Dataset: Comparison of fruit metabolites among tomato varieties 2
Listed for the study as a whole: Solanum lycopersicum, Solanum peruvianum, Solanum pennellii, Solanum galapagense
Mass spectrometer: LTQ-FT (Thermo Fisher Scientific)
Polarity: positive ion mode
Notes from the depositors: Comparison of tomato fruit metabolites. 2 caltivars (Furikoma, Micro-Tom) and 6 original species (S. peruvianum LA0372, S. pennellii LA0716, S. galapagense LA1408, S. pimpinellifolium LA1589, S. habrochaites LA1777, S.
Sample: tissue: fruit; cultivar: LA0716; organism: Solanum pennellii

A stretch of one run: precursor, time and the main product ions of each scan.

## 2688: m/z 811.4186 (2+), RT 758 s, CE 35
1222.536:7 1165.556:13 1164.611:8 1066.497:6 793.676:10 788.984:7 788.311:11 736.920:100 727.990:5 722.937:11 680.968:13 680.241:43 666.925:5 666.174:11

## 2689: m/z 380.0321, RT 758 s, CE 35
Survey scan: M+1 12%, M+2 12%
311.942:100

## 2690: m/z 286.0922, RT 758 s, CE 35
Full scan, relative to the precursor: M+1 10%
268.114:51 250.069:66 232.203:1 196.115:1 127.070:5 124.074:100 109.096:5 106.093:5 97.107:1

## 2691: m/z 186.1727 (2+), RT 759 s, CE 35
208.234:1 203.195:2 177.812:43 177.154:100 168.646:29 160.244:1

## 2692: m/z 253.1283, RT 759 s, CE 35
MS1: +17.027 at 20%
244.000:25 236.209:9 235.111:55 217.034:36 208.194:25 207.139:19 198.984:23 192.955:7 163.037:100 157.172:13 145.050:30 127.141:19 91.030:18 84.999:10

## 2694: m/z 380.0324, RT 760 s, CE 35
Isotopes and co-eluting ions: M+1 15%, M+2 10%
311.980:100

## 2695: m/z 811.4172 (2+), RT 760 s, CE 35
1222.546:9 1166.551:7 1165.514:20 1164.496:8 1066.430:7 793.626:11 788.468:22 737.463:36 736.791:100 723.604:7 722.822:13 680.943:15 680.255:56 666.196:14

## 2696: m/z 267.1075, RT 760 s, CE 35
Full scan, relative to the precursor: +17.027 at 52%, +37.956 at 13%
258.824:5 258.082:100 255.933:14 251.202:5 250.178:17 249.161:45 240.011:14 238.987:24 223.138:13 204.197:8 203.144:16 163.168:13 145.133:9 86.944:7

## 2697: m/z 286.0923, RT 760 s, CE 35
268.061:49 250.018:68 232.165:2 196.059:1 127.127:4 124.035:100 109.078:5 106.126:5 96.994:2

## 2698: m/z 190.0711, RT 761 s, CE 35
172.015:100 154.040:41 144.156:2

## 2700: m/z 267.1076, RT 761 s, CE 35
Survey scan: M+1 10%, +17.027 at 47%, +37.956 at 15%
258.083:83 251.117:10 250.160:16 249.205:60 246.237:8 239.087:25 231.218:9 221.008:9 211.204:9 162.826:51 150.059:14 145.144:19 105.015:100 87.029:33

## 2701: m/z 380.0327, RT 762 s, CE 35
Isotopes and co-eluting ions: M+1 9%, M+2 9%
311.936:100 202.175:1 184.147:1

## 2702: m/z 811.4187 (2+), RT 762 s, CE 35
1222.570:6 1166.466:6 1165.532:15 1164.499:6 1066.453:6 1065.455:4 794.303:4 793.509:7 788.631:19 736.936:100 722.997:12 680.969:13 680.260:37 666.343:13

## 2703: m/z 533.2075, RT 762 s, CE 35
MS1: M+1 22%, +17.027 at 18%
525.168:62 523.049:82 515.293:100 489.521:49 486.732:64 466.366:50 458.073:58 400.149:33 385.175:57 382.913:34 361.055:31 294.063:31 270.124:31 266.954:35

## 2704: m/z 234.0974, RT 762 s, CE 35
216.116:16 198.141:100 188.067:30 170.173:2 134.118:4 86.059:72

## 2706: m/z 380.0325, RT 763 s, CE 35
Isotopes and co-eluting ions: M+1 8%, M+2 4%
311.967:100

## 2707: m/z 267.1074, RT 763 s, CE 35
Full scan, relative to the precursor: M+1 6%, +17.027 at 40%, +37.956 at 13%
261.007:15 258.162:100 251.143:17 250.153:26 249.179:69 239.977:10 239.028:24 231.054:12 221.075:9 207.010:12 162.811:12 144.917:12 105.036:73 87.090:38

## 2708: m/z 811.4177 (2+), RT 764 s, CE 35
1222.612:9 1166.510:6 1165.506:20 1164.505:9 1066.439:7 1065.428:5 793.743:14 788.507:31 737.486:36 736.809:100 722.998:15 680.408:68 666.566:13 665.893:5

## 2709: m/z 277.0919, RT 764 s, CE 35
267.723:58 260.170:27 259.034:64 249.141:35 235.240:100 232.152:29 230.997:21 205.071:24 203.046:13 191.011:32 188.166:15 187.032:16 177.043:14 115.070:44

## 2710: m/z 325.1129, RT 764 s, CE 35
315.816:3 307.044:3 288.891:8 287.004:2 282.139:2 281.058:1 271.028:7 269.305:56 268.210:100 213.116:1 212.145:4 163.106:10 145.155:5 127.084:2

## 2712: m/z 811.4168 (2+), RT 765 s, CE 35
1222.523:12 1166.522:8 1165.499:22 1164.535:7 1066.409:7 793.594:8 788.408:19 737.421:32 736.767:100 723.476:8 722.815:15 680.944:23 680.192:44 666.243:14

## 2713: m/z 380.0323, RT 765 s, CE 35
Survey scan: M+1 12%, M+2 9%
311.942:100

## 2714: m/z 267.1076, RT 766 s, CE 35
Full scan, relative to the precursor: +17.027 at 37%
260.963:7 257.990:100 251.002:6 250.069:11 249.042:21 239.835:10 238.859:8 221.041:7 203.077:10 201.960:4 199.978:7 162.990:4 150.077:6 105.029:15

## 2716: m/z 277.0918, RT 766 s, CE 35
270.718:24 268.032:40 260.133:11 259.206:51 248.976:47 235.188:100 233.140:18 232.165:24 231.146:24 206.164:12 191.074:10 187.209:16 120.107:17 115.025:68

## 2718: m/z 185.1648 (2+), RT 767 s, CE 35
203.254:10 176.460:100 167.682:12 149.177:5 121.173:6

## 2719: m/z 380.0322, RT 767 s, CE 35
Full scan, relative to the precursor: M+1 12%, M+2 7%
311.920:100

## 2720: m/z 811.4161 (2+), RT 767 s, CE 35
1222.559:8 1166.475:5 1165.532:15 1164.643:8 1066.444:7 802.101:6 793.992:8 788.512:21 737.549:27 736.828:100 722.945:15 680.552:53 679.749:11 666.602:11

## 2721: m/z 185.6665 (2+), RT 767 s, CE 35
203.205:9 177.213:9 176.488:100 167.814:12 149.099:6 121.209:5 107.163:1

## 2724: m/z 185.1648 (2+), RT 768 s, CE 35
296.268:1 203.257:9 176.456:100 167.708:12 149.144:6 121.235:6 107.164:1

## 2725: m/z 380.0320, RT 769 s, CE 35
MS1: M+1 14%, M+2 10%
311.956:100

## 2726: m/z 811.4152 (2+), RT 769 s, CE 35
1222.591:6 1166.528:5 1165.580:16 1164.598:10 1066.531:7 793.637:10 788.983:6 788.337:14 737.902:6 736.930:100 722.995:16 681.035:15 680.263:43 666.191:12

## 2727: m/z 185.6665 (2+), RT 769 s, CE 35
204.283:1 203.245:8 177.222:11 176.484:100 168.289:2 167.612:10 149.128:6 121.202:8 107.191:2

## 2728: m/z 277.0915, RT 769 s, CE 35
270.724:46 267.805:64 264.794:15 260.173:18 259.264:56 249.151:79 247.161:22 235.259:100 232.261:19 230.909:30 206.042:16 187.133:31 175.139:34 115.096:57

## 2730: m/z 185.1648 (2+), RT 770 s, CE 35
245.318:1 203.221:8 176.478:100 167.626:10 149.193:8 125.149:1 121.206:5

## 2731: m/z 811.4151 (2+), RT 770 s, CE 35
1222.563:7 1165.559:15 1164.665:6 1066.430:7 793.941:9 793.247:4 788.950:6 788.319:11 737.861:5 736.892:100 722.983:11 680.928:9 680.249:39 666.448:11

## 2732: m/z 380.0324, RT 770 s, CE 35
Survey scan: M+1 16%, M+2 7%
311.933:100

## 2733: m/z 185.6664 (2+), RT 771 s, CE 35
296.283:1 203.254:10 177.242:10 176.487:100 168.273:2 167.654:9 149.168:13 121.206:9 106.993:1

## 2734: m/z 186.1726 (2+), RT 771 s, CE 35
204.331:3 203.232:3 177.734:28 177.077:100 169.311:1 168.559:16 149.860:4 149.074:2 121.450:4

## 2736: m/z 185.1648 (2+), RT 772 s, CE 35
296.288:1 245.314:1 203.248:10 176.460:100 167.623:8 149.219:11 125.020:1 121.222:8

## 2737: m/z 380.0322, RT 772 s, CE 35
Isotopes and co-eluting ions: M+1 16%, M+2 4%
311.907:100

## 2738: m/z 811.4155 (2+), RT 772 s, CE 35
1222.613:7 1166.583:5 1165.516:18 1164.495:7 1066.567:7 995.460:6 793.635:12 788.532:22 737.174:100 736.467:24 728.545:5 722.966:15 680.432:62 666.218:11

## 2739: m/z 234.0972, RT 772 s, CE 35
216.045:14 198.100:100 188.180:28 170.185:2 104.119:3 86.084:62

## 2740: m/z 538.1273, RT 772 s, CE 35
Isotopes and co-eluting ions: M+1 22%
520.184:11 463.045:1 409.013:66 390.981:1 334.008:100 317.084:6 306.134:13 231.169:7 181.206:1

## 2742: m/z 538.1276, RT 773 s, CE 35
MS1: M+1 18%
520.119:10 463.020:1 409.028:66 334.011:100 317.161:5 306.071:15 231.064:8 181.182:1

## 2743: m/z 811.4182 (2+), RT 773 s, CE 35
1222.479:6 1166.571:5 1165.531:15 1164.571:7 1066.495:7 793.713:10 788.502:19 737.923:6 736.904:100 728.130:6 722.938:13 680.500:41 679.898:9 666.254:13

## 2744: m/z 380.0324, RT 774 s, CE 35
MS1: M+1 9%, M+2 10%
311.973:100

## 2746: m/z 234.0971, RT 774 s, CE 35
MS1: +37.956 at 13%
216.081:13 198.099:100 188.094:28 170.157:2 104.144:3

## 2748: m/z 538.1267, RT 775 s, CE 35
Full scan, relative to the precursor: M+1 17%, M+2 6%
520.110:10 475.061:1 463.200:1 409.036:65 391.024:1 334.012:100 317.033:6 306.082:14 231.068:7

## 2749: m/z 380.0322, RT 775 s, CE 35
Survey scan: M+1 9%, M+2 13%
311.929:100

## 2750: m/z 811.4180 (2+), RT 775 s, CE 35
1222.585:9 1165.537:21 1164.574:8 1066.434:9 1065.343:5 802.105:6 793.671:14 788.494:25 737.416:29 736.786:100 728.191:8 722.991:22 680.368:70 666.492:16

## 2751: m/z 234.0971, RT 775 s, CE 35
216.189:13 198.097:100 188.110:31 170.123:2 86.061:71

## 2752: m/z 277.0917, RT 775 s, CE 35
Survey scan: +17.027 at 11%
260.251:17 259.118:41 254.888:5 249.058:28 235.186:36 230.972:19 206.262:6 205.015:4 189.182:9 188.092:4 187.057:13 177.138:6 115.007:100 87.124:9

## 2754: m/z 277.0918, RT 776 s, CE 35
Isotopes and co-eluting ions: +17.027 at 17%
260.275:29 259.169:56 248.963:32 235.250:25 233.105:6 232.234:8 231.150:18 206.216:6 205.109:20 188.210:10 187.025:16 177.075:11 137.141:5 115.129:100

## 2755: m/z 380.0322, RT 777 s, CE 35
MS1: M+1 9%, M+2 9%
311.930:100

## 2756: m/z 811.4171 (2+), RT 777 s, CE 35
1222.529:5 1166.591:5 1165.457:14 1164.404:5 1066.462:7 802.124:4 793.544:8 789.011:6 788.298:14 736.937:100 722.774:10 681.016:13 680.243:41 666.150:8

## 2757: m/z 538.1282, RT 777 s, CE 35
520.064:12 463.197:1 409.100:60 333.993:100 317.109:5 306.110:13 231.113:8

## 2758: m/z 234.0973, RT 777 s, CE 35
216.015:19 198.102:100 192.934:1 188.171:31 187.046:1 170.054:3 86.900:1 86.048:67

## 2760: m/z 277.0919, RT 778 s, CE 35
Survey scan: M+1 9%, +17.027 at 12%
267.728:6 260.177:54 259.161:100 249.046:49 235.237:26 232.147:18 231.026:9 206.150:11 205.187:42 188.141:26 187.139:6 177.219:11 115.148:69 87.066:6

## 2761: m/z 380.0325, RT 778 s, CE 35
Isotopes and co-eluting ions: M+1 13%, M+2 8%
311.935:100

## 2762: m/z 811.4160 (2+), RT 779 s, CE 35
1222.497:7 1166.635:7 1165.524:16 1164.587:9 1066.446:7 793.993:9 788.497:25 737.488:32 736.746:100 728.004:7 722.794:12 681.011:14 680.237:49 666.262:16

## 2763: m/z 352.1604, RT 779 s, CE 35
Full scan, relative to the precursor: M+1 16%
343.409:100 342.651:36 340.164:48 336.908:34 335.176:15 334.085:31 321.044:14 316.281:24 307.010:25 292.984:17 270.932:13 237.155:15 190.245:59 147.166:14

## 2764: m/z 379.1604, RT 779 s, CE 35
310.983:100 309.945:32

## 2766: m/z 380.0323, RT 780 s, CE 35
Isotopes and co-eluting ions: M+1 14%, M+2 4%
311.923:100

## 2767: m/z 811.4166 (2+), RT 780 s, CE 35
1222.567:9 1166.576:6 1165.491:17 1164.582:10 1065.464:5 802.070:5 793.856:7 788.523:24 737.484:32 736.765:100 722.789:12 680.945:18 680.185:44 666.182:11

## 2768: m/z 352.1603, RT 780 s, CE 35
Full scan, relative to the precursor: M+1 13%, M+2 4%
343.809:44 343.130:69 340.020:25 334.159:75 321.188:28 316.070:33 306.794:23 305.928:25 285.100:12 262.019:14 222.972:11 190.176:100 144.128:17 115.106:15

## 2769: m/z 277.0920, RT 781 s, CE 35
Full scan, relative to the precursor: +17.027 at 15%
260.308:100 259.107:82 249.119:78 235.279:65 232.267:28 231.053:22 221.279:10 206.121:18 189.019:23 188.213:14 177.180:9 175.179:11 136.047:5 115.117:42

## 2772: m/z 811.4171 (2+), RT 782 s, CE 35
1222.513:9 1166.515:6 1165.510:19 1164.456:7 1066.453:9 793.981:7 788.568:26 737.466:38 736.775:100 723.598:6 722.746:12 680.881:13 680.256:54 666.423:18

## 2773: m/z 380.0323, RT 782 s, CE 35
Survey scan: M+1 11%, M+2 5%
311.927:100

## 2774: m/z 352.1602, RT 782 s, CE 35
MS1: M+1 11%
343.696:24 343.009:36 340.287:18 335.212:4 334.001:30 330.323:8 322.077:4 321.206:4 316.003:9 306.059:8 288.014:5 260.226:11 190.180:100 172.828:4

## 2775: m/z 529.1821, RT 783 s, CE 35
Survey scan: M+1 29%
512.100:26 511.147:29 494.281:2 483.193:14 355.222:5 338.183:3 337.153:100 320.127:28 319.188:11 302.243:3 295.224:6 292.257:3 266.246:2 252.140:4

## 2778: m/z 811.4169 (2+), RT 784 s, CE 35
1222.573:7 1166.554:6 1165.555:16 1164.556:6 1066.479:7 1065.497:6 793.972:6 788.497:21 737.437:28 736.777:100 728.133:8 722.827:10 680.363:53 666.491:10

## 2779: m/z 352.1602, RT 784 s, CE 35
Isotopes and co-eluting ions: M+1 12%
343.673:41 342.896:88 340.067:16 334.135:60 321.141:18 308.247:10 306.115:12 298.178:18 260.178:28 252.212:13 234.953:12 190.191:100 187.218:9 173.107:14

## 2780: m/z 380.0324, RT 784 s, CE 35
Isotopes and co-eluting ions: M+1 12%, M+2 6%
311.909:100

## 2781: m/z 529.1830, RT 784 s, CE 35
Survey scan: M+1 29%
512.056:26 511.156:33 494.320:1 483.236:13 355.168:5 338.161:4 337.121:100 320.123:29 319.153:10 302.225:2 295.219:8 292.173:2 278.224:2 252.155:4

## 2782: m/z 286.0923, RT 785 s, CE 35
277.292:2 268.042:35 250.147:38 244.174:1 243.083:1 154.047:48 153.034:38 124.067:100 109.109:2 106.133:3 97.123:1

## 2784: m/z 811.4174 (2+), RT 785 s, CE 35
1222.472:8 1166.418:6 1165.465:20 1164.393:7 1066.351:6 793.647:11 788.499:25 737.465:36 736.784:100 722.802:12 680.996:15 680.225:53 666.864:6 666.187:14

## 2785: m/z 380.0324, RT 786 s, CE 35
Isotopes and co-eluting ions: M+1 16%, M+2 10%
311.924:100

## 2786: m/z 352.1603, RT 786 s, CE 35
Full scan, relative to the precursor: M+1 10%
343.664:43 342.973:100 339.794:20 335.271:10 334.035:36 329.841:9 322.254:10 319.283:12 307.096:11 305.906:7 293.116:8 288.133:8 200.237:7 190.049:52

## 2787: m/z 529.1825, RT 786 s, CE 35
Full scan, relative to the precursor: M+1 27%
512.114:25 511.199:30 483.302:14 355.051:3 338.216:3 337.177:100 320.142:26 319.158:12 302.174:2 295.260:7 292.062:3 266.240:1 252.257:3 190.198:2

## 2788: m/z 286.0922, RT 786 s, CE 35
276.838:3 268.144:63 250.098:81 244.233:2 242.057:2 241.166:1 240.145:2 232.070:1 154.070:71 153.078:60 124.021:100 109.054:5 106.104:6 97.131:1

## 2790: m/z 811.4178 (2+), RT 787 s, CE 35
1222.571:7 1166.549:6 1165.513:20 1164.493:7 1066.538:8 793.660:7 788.481:25 737.466:34 736.763:100 728.098:4 722.761:15 680.999:14 680.212:47 666.164:13

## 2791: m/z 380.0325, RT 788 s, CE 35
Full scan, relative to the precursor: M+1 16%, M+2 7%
311.981:100

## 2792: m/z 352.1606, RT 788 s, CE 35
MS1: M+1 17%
342.717:82 337.369:13 336.656:15 335.176:22 334.321:42 321.174:17 316.306:18 314.073:18 312.976:9 307.972:22 307.262:14 287.147:11 190.096:100 177.084:17

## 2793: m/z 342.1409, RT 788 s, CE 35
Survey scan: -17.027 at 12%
180.115:100

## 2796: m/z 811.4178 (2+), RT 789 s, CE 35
1222.490:9 1165.541:21 1164.591:9 1066.562:10 1065.586:7 793.699:13 789.028:9 788.352:24 737.497:31 736.777:100 722.796:15 680.974:16 680.239:68 666.151:18

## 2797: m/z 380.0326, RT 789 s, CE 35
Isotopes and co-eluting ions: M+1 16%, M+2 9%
311.920:100

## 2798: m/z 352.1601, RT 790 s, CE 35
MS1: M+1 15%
342.821:55 342.036:7 334.045:43 321.228:14 308.139:16 306.159:12 303.851:6 292.013:9 278.092:9 264.915:7 190.022:100 177.225:8 176.217:8 144.101:13

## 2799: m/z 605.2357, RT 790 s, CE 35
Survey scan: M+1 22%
588.222:40 587.191:32 570.338:2 559.388:11 542.278:2 431.311:15 413.211:13 396.189:7 393.381:1 337.091:87 283.216:2 251.210:47 234.231:100 192.147:1

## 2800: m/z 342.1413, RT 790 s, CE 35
273.971:2 180.163:100

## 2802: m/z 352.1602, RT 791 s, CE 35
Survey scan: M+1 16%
346.231:4 343.674:73 342.770:20 335.034:6 334.247:14 331.380:5 329.039:4 321.370:12 308.178:6 305.944:5 236.738:5 220.229:4 190.176:100 144.173:13

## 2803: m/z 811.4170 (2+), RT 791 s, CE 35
1222.526:6 1166.552:5 1165.490:15 1164.440:5 1066.493:5 1065.479:3 802.164:3 793.610:8 788.458:12 737.919:5 736.902:100 722.740:9 680.357:43 666.457:11
